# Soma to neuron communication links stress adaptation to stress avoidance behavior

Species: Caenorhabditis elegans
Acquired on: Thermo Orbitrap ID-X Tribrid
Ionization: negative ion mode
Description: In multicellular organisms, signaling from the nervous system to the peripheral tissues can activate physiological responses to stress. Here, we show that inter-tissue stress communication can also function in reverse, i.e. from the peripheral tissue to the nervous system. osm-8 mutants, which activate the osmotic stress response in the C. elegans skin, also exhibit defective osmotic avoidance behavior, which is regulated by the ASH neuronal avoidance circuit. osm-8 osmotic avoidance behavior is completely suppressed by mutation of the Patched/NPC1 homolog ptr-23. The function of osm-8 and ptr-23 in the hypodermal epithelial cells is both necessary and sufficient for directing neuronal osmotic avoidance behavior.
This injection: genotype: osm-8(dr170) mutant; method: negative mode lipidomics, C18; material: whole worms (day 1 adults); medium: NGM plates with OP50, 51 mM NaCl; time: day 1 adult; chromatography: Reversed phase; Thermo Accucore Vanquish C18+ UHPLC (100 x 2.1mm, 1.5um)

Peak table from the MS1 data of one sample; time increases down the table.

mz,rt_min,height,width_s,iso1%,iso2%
437.2025,10.89,4.0e4,9,-,-
401.2905,10.89,4.0e4,24,-,-
295.1549,10.89,3.9e4,18,-,-
332.1795,10.89,3.6e4,34,-,-
375.2021,10.92,2.2e5,647,-,-
861.5482,10.92,1.7e5,9,68,-
303.1812,10.92,1.4e5,288,-,-
345.2279,10.92,1.1e5,189,-,-
399.2384,10.92,1.0e5,183,-,-
385.2592,10.92,8.6e4,104,-,-
501.3065,10.92,8.4e4,46,-,-
323.1498,10.92,5.4e4,101,-,-
357.2642,10.92,5.3e4,101,-,-
325.2747,10.92,5.3e4,142,-,-
297.0973,10.92,4.9e4,59,-,-
520.2842,10.92,4.4e4,29,-,-
371.1343,10.92,4.3e4,76,-,-
373.2592,10.92,4.2e4,27,-,-
571.3119,10.92,4.1e4,32,-,-
446.2473,10.92,4.1e4,24,-,-
589.3592,10.92,3.7e4,14,-,-
317.9766,10.92,3.6e4,14,-,-
527.2857,10.92,3.4e4,23,-,-
840.5746,10.94,1.5e5,11,35,-
401.2541,10.94,7.4e4,129,-,-
301.0927,10.94,6.4e4,72,-,-
453.2337,10.94,5.4e4,64,-,-
469.2287,10.94,4.6e4,15,-,-
299.0060,10.94,4.4e4,11,-,-
454.1926,10.94,4.3e4,9,-,-
475.2543,10.97,1.8e5,232,-,-
465.2338,10.97,9.1e4,55,-,-
481.2289,10.97,9.0e4,15,-,-
821.4958,10.97,8.2e4,11,-,-
413.3269,10.97,7.4e4,46,-,-
549.2549,10.97,6.2e4,69,-,-
387.2748,10.97,5.5e4,206,-,-
483.3687,10.97,5.4e4,67,-,-
289.0928,10.97,5.4e4,455,-,-
545.3328,10.97,5.3e4,65,-,-
448.2266,10.97,5.0e4,62,-,-
551.3071,10.97,4.9e4,90,-,-
808.5118,10.97,4.7e4,15,-,-
457.3166,10.97,4.6e4,88,-,-
281.1757,10.97,4.5e4,114,-,-
392.2004,10.97,4.3e4,33,-,-
288.1168,10.97,4.1e4,40,-,-
455.3739,10.97,3.8e4,18,-,-
460.2265,10.97,3.4e4,17,-,-
405.1763,10.99,1.7e5,483,-,-
403.2334,10.99,1.4e5,148,-,-
682.2823,10.99,7.0e4,6,-,-
591.3022,10.99,6.5e4,200,-,-
491.2129,10.99,5.8e4,168,-,-
437.2388,10.99,5.3e4,268,-,-
345.1187,10.99,5.3e4,55,-,-
393.1762,10.99,5.1e4,177,-,-
523.2756,10.99,5.0e4,52,-,-
605.2812,10.99,4.4e4,21,-,-
869.5654,10.99,4.4e4,6,-,-
477.1973,10.99,4.2e4,29,-,-
436.2266,10.99,3.6e4,14,-,-
579.3019,10.99,3.5e4,17,-,-
695.4888,11.02,2.3e5,11,44,-
948.5932,11.02,1.4e5,9,52,-
463.2546,11.02,6.9e4,40,-,-
561.2914,11.02,6.8e4,122,-,-
353.3057,11.02,4.4e4,122,-,-
479.2494,11.02,4.4e4,43,-,-
607.3332,11.02,3.8e4,29,-,-
881.5651,11.04,9.6e4,14,75,-
651.2512,11.04,6.3e4,18,-,-
376.2054,11.04,5.3e4,41,-,-
513.3065,11.04,4.4e4,41,-,-
381.3006,11.04,3.8e4,29,-,-
407.2282,11.04,3.7e4,17,-,-
260.1583,11.04,3.7e4,11,-,-
806.5333,11.07,2.4e5,8,51,-
699.4963,11.07,1.7e5,8,-,-
343.2486,11.07,7.7e4,56,-,-
258.1062,11.07,6.2e4,227,-,-
397.2956,11.07,6.1e4,125,-,-
513.2702,11.07,4.8e4,61,-,-
533.3328,11.07,4.7e4,11,-,-
344.1792,11.07,4.6e4,24,-,-
309.1341,11.07,3.9e4,40,-,-
497.3480,11.07,3.7e4,38,-,-
513.3429,11.07,3.5e4,15,-,-
434.2110,11.09,6.2e4,69,-,-
846.5250,11.09,5.8e4,8,-,-
543.2808,11.09,5.7e4,164,-,-
543.3172,11.09,5.7e4,40,-,-
433.1711,11.09,5.3e4,44,-,-
605.3177,11.09,4.4e4,117,-,-
430.2160,11.09,4.3e4,26,-,-
537.3458,11.09,3.5e4,12,-,-
864.5747,11.12,7.5e4,8,-,-
854.5478,11.12,6.0e4,8,-,-
429.2854,11.12,5.6e4,134,-,-
289.9925,11.12,4.6e4,23,-,-
469.3166,11.12,3.7e4,20,-,-
351.1444,11.12,3.4e4,9,-,-
1042.5960,11.14,8.2e4,9,55,-
812.5438,11.14,7.6e4,9,-,-
257.2396,11.14,5.8e4,23,-,-
416.0216,11.14,5.0e4,17,-,-
662.4761,11.17,9.3e4,8,-,-
744.5184,11.17,5.3e4,6,-,-
561.2547,11.17,4.2e4,12,-,-
664.3964,11.19,2.2e5,11,39,-
936.5939,11.22,1.2e5,9,50,-
747.5167,11.22,5.6e4,9,-,-
898.5777,11.25,1.0e5,9,51,-
746.5122,11.25,5.9e4,8,-,-
340.2934,11.27,6.9e4,102,-,-
455.2647,11.27,6.5e4,104,-,-
776.5220,11.30,2.1e5,15,54,-
778.5594,11.30,1.4e5,9,46,-
305.1605,11.30,1.4e5,831,-,-
832.5100,11.30,1.2e5,8,-,-
775.5959,11.30,9.4e4,9,-,-
289.1655,11.30,9.1e4,273,-,-
397.2591,11.30,4.7e4,256,-,-
603.3019,11.30,4.4e4,172,-,-
455.3011,11.30,4.3e4,52,-,-
253.1808,11.30,4.0e4,52,-,-
309.1342,11.30,4.0e4,18,-,-
633.3488,11.30,3.9e4,14,-,-
497.3842,11.30,3.7e4,11,-,-
270.2154,11.30,3.6e4,11,-,-
467.3374,11.32,6.3e4,15,-,-
469.3531,11.32,5.3e4,215,-,-
478.2373,11.32,4.8e4,18,-,-
439.3061,11.32,4.0e4,9,-,-
589.3590,11.32,4.0e4,12,-,-
436.2265,11.32,4.0e4,15,-,-
563.4678,11.35,1.7e5,11,36,-
377.2177,11.35,1.1e5,253,-,-
405.2491,11.35,5.8e4,41,-,-
485.3116,11.35,5.5e4,161,-,-
1472.0688,11.35,4.8e4,18,-,-
302.1689,11.35,4.6e4,35,-,-
389.2541,11.35,4.3e4,26,-,-
367.1758,11.35,4.2e4,24,-,-
401.2903,11.35,4.1e4,64,-,-
300.1169,11.35,4.1e4,12,-,-
489.3065,11.35,4.0e4,26,-,-
448.2266,11.35,3.7e4,30,-,-
409.4047,11.35,3.7e4,11,-,-
771.4974,11.35,3.6e4,12,-,-
845.5654,11.37,9.3e4,12,-,-
559.2757,11.37,6.8e4,100,-,-
437.2025,11.37,5.6e4,38,-,-
331.2124,11.37,4.5e4,21,-,-
284.1219,11.37,4.5e4,15,-,-
376.2054,11.37,4.3e4,29,-,-
461.3116,11.37,3.9e4,18,-,-
372.1740,11.37,3.9e4,11,-,-
258.1426,11.40,5.4e4,149,-,-
411.2020,11.40,4.9e4,236,-,-
721.5043,11.42,2.2e5,17,55,-
886.5781,11.42,1.0e5,15,49,-
1006.5958,11.42,6.1e4,11,-,-
337.2360,11.42,5.8e4,324,-,-
561.2549,11.42,3.7e4,26,-,-
513.3066,11.42,3.6e4,17,-,-
429.3216,11.42,3.5e4,8,-,-
411.2383,11.45,3.9e4,23,-,-
478.2737,11.45,3.5e4,20,-,-
770.4948,11.47,8.5e4,15,-,-
892.6060,11.47,4.3e4,8,-,-
758.5331,11.50,1.3e5,9,54,-
808.5490,11.50,7.2e4,9,-,-
881.6093,11.50,4.9e4,18,-,-
445.1710,11.50,3.6e4,14,-,-
796.5102,11.52,7.8e4,6,-,-
824.5434,11.52,5.0e4,8,-,-
455.3738,11.52,4.3e4,20,-,-
453.3582,11.52,4.2e4,11,-,-
469.2439,11.52,3.5e4,12,-,-
761.5330,11.55,1.1e5,11,63,-
808.5108,11.55,6.7e4,15,-,-
415.1604,11.55,3.8e4,50,-,-
270.2155,11.55,3.6e4,9,-,-
547.2391,11.55,3.4e4,18,-,-
802.5596,11.58,5.9e4,9,-,-
273.9784,11.58,4.6e4,24,-,-
792.5313,11.58,4.4e4,8,-,-
535.2391,11.58,3.9e4,21,-,-
460.2629,11.58,3.7e4,15,-,-
314.1326,11.58,3.6e4,30,-,-
270.2518,11.58,3.4e4,18,-,-
439.3423,11.58,3.4e4,12,-,-
770.5331,11.60,1.4e5,9,48,-
819.5495,11.60,1.0e5,11,-,-
459.1868,11.60,5.5e4,15,-,-
967.6587,11.60,4.3e4,6,-,-
446.2474,11.60,4.2e4,69,-,-
477.1972,11.60,4.0e4,17,-,-
254.2205,11.60,3.7e4,21,-,-
980.5802,11.63,8.4e4,11,54,-
655.5514,11.63,6.7e4,8,-,-
416.0216,11.63,3.7e4,23,-,-
820.5102,11.65,5.6e4,6,-,-
555.3836,11.68,2.0e5,9,36,-
317.9765,11.68,4.0e4,18,-,-
481.2286,11.70,4.1e4,43,-,-
688.4914,11.73,2.3e5,9,-,-
835.5116,11.73,1.3e5,14,54,-
936.5934,11.73,1.0e5,8,-,-
399.2748,11.75,7.9e4,34,-,-
290.1325,11.75,5.0e4,128,-,-
371.1343,11.75,4.1e4,8,-,-
392.2003,11.75,4.0e4,20,-,-
593.2812,11.75,3.5e4,6,-,-
875.5636,11.78,1.4e5,9,48,-
713.5117,11.78,1.2e5,9,-,-
517.3015,11.78,1.1e5,84,-,-
389.2540,11.78,5.1e4,20,-,-
479.2494,11.78,5.1e4,29,-,-
469.2439,11.78,4.5e4,20,-,-
402.2212,11.78,3.9e4,43,-,-
302.1325,11.78,3.4e4,17,-,-
415.2334,11.80,2.2e5,215,-,-
892.6060,11.80,1.3e5,11,-,-
385.2228,11.80,1.2e5,158,-,-
419.2646,11.80,7.5e4,32,-,-
281.1030,11.80,6.0e4,105,-,-
815.5966,11.80,5.6e4,12,-,-
331.2125,11.80,4.9e4,105,-,-
261.1706,11.80,4.7e4,120,-,-
474.2424,11.80,4.7e4,33,-,-
507.2807,11.80,4.7e4,139,-,-
415.3061,11.80,4.0e4,24,-,-
436.2265,11.80,3.8e4,11,-,-
461.2752,11.83,1.1e5,139,-,-
257.2120,11.83,6.4e4,53,-,-
768.5537,11.83,6.4e4,8,-,-
397.2228,11.83,6.1e4,27,-,-
420.2317,11.83,5.7e4,137,-,-
483.3323,11.83,5.6e4,59,-,-
575.3435,11.83,5.4e4,114,-,-
774.5642,11.83,5.0e4,15,-,-
461.3116,11.83,4.8e4,49,-,-
455.3738,11.83,4.8e4,23,-,-
453.3581,11.83,4.7e4,11,-,-
497.3843,11.83,4.6e4,14,-,-
411.2383,11.83,4.6e4,14,-,-
439.3787,11.83,4.4e4,8,-,-
478.2736,11.83,3.9e4,17,-,-
409.4047,11.83,3.7e4,27,-,-
797.6033,11.85,1.7e5,11,56,-
355.2850,11.85,1.1e5,131,-,-
473.2744,11.85,1.1e5,29,-,-
325.2383,11.85,1.0e5,174,-,-
531.3172,11.85,7.0e4,140,-,-
844.5962,11.85,5.5e4,20,-,-
519.3171,11.85,5.3e4,183,-,-
483.3687,11.85,5.1e4,62,-,-
273.9784,11.85,4.9e4,11,-,-
453.3945,11.85,4.8e4,27,-,-
409.2955,11.85,4.6e4,30,-,-
284.1220,11.85,4.5e4,72,-,-
469.3165,11.85,4.4e4,20,-,-
477.3066,11.85,4.4e4,50,-,-
439.2699,11.85,4.1e4,15,-,-
353.3057,11.85,4.1e4,46,-,-
455.3011,11.85,4.1e4,18,-,-
406.1795,11.85,4.0e4,21,-,-
460.2264,11.85,3.8e4,12,-,-
381.1914,11.85,3.8e4,15,-,-
800.5438,11.88,2.2e5,9,-,-
353.1601,11.88,7.2e4,33,-,-
459.2960,11.88,6.3e4,108,-,-
476.2579,11.88,5.1e4,53,-,-
742.5376,11.88,5.0e4,21,-,-
289.9982,11.88,5.0e4,23,-,-
460.2630,11.88,4.8e4,11,-,-
513.2701,11.88,4.4e4,75,-,-
497.3480,11.88,4.3e4,17,-,-
527.2857,11.88,4.2e4,30,-,-
439.3061,11.88,4.1e4,11,-,-
416.2004,11.88,4.0e4,62,-,-
545.3328,11.88,3.7e4,18,-,-
489.3067,11.88,3.4e4,24,-,-
814.5938,11.90,1.2e5,14,-,-
758.5332,11.90,9.4e4,9,-,-
563.3070,11.90,5.2e4,134,-,-
478.2372,11.90,5.1e4,17,-,-
300.1169,11.90,4.2e4,17,-,-
416.0214,11.90,3.8e4,8,-,-
520.2840,11.90,3.7e4,17,-,-
485.3479,11.90,3.7e4,11,-,-
467.3373,11.90,3.5e4,21,-,-
761.5328,11.93,9.8e4,11,56,-
787.5745,11.93,4.7e4,12,-,-
499.2909,11.96,5.9e4,46,-,-
270.2154,11.96,4.1e4,18,-,-
605.3175,11.96,4.1e4,47,-,-
297.0977,11.96,4.0e4,26,-,-
253.1807,11.96,3.6e4,8,-,-
788.5436,11.98,2.1e5,11,54,-
323.1498,11.98,5.0e4,43,-,-
796.5101,12.01,1.1e5,9,-,-
671.4890,12.01,1.0e5,9,-,-
369.1552,12.01,7.5e4,107,-,-
339.2537,12.01,6.2e4,155,-,-
445.2803,12.01,6.0e4,201,-,-
561.3279,12.01,4.8e4,119,-,-
439.3789,12.01,4.3e4,14,-,-
345.1187,12.01,4.3e4,50,-,-
376.2054,12.01,4.2e4,41,-,-
950.6088,12.03,1.1e5,14,79,-
808.5491,12.03,7.0e4,6,-,-
455.2647,12.03,6.0e4,20,-,-
513.2337,12.03,4.4e4,44,-,-
327.1083,12.03,4.2e4,30,-,-
557.2963,12.03,4.0e4,18,-,-
587.3069,12.06,4.7e4,37,-,-
778.5386,12.06,3.8e4,8,-,-
383.3162,12.06,3.5e4,15,-,-
551.3071,12.06,3.4e4,18,-,-
822.5258,12.08,2.3e5,11,40,-
801.5472,12.08,1.2e5,8,-,-
962.6085,12.08,1.1e5,12,64,-
744.5545,12.08,5.0e4,9,-,-
288.1168,12.08,4.3e4,52,-,-
409.3320,12.08,3.8e4,9,-,-
535.2395,12.08,3.6e4,18,-,-
469.2073,12.08,3.4e4,18,-,-
589.3589,12.08,3.4e4,15,-,-
603.4478,12.11,9.1e4,8,-,-
503.2129,12.11,5.2e4,87,-,-
300.1532,12.11,5.2e4,195,-,-
617.3173,12.11,4.2e4,49,-,-
784.5105,12.13,7.1e4,15,-,-
768.5535,12.13,4.0e4,6,-,-
792.5750,12.16,2.1e5,9,59,-
764.5225,12.16,1.3e5,9,41,-
585.4847,12.16,7.7e4,6,-,-
762.5641,12.16,4.5e4,12,-,-
299.0060,12.16,4.0e4,8,-,-
756.5542,12.18,7.5e4,15,-,-
305.0229,12.18,5.1e4,12,-,-
772.5490,12.21,6.7e4,12,-,-
436.1821,12.21,3.5e4,8,-,-
855.5940,12.21,3.4e4,8,-,-
701.3755,12.26,5.6e4,6,-,-
254.2204,12.26,3.7e4,17,-,-
796.5100,12.29,1.7e5,9,55,-
700.3728,12.29,7.8e4,11,-,-
535.3122,12.29,6.1e4,29,-,-
478.2376,12.29,3.5e4,14,-,-
645.2949,12.31,7.9e4,6,-,-
436.2267,12.31,4.8e4,33,-,-
270.2518,12.31,4.4e4,33,-,-
807.5490,12.31,4.3e4,9,-,-
302.1325,12.31,3.6e4,46,-,-
1486.0850,12.34,1.3e5,6,83,-
892.6058,12.34,7.3e4,17,-,-
471.2959,12.34,5.8e4,274,-,-
995.5996,12.34,4.1e4,14,-,-
545.3327,12.34,3.8e4,12,-,-
289.0305,12.34,3.6e4,8,-,-
253.1444,12.36,1.7e5,486,-,-
758.5332,12.36,1.4e5,14,44,-
383.2072,12.36,7.4e4,32,-,-
543.3170,12.36,5.5e4,53,-,-
357.2642,12.36,4.6e4,40,-,-
362.1898,12.36,4.4e4,81,-,-
367.1758,12.36,4.2e4,33,-,-
415.3060,12.36,4.1e4,17,-,-
479.2130,12.36,3.9e4,24,-,-
537.3457,12.36,3.9e4,26,-,-
474.2422,12.36,3.8e4,26,-,-
631.3330,12.36,3.5e4,17,-,-
332.1795,12.36,3.4e4,9,-,-
833.5653,12.39,1.0e5,14,57,-
816.5749,12.39,9.1e4,14,75,-
371.2435,12.39,7.5e4,26,-,-
577.3228,12.39,5.8e4,204,-,-
253.1807,12.39,5.7e4,52,-,-
325.2747,12.39,5.3e4,43,-,-
499.3273,12.39,4.4e4,47,-,-
353.2329,12.39,4.1e4,12,-,-
295.1548,12.39,3.7e4,32,-,-
314.1325,12.39,3.6e4,20,-,-
761.5326,12.41,9.5e4,17,44,-
289.9981,12.41,6.0e4,15,-,-
415.1606,12.41,4.9e4,94,-,-
573.2914,12.41,4.7e4,76,-,-
411.2749,12.41,4.0e4,20,-,-
432.9531,12.41,4.0e4,15,-,-
460.2630,12.41,3.9e4,20,-,-
994.5957,12.44,8.5e4,20,-,-
806.5463,12.44,6.5e4,14,-,-
515.3221,12.44,6.4e4,30,-,-
483.3324,12.44,4.0e4,33,-,-
439.3790,12.44,3.8e4,9,-,-
734.5124,12.46,1.4e5,9,48,-
